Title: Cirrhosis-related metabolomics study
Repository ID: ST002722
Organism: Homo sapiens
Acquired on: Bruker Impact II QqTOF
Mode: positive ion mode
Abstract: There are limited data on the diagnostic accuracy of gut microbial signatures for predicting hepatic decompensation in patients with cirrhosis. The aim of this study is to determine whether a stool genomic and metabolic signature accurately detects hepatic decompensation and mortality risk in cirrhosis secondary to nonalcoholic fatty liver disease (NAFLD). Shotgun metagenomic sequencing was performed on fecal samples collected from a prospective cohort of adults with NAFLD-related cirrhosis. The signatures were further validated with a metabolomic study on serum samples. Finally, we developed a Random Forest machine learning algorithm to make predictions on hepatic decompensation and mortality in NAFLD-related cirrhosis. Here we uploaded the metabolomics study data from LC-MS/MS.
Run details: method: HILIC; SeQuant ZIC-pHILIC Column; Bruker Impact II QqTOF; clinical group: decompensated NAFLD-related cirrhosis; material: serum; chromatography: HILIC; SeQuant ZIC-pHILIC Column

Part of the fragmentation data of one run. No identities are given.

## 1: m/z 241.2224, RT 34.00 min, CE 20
- > 60 %: 160.0981

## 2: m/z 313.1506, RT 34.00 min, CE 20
- > 60 %: 91.0547
- 25–60 %: 311.2033
- 5–25 %: 149.0246

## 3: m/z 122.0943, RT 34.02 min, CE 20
- > 60 %: 122.0975

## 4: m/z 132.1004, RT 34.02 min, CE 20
- > 60 %: 86.0966

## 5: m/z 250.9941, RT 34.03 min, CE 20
- > 60 %: 223.9775,241.9883
- 25–60 %: 196.9664

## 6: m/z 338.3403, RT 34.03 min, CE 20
- > 60 %: 338.3405,90.0558

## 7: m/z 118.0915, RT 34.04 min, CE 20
- > 60 %: 72.0810

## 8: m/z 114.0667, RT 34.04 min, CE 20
- > 60 %: 114.0665,70.0652

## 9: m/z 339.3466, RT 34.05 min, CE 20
- > 60 %: 90.0556

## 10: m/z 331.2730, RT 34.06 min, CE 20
- > 60 %: 91.0538
- 25–60 %: 149.0246

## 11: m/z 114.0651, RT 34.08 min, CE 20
- > 60 %: 114.0671,70.0655

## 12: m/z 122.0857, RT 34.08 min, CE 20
- > 60 %: 122.0967
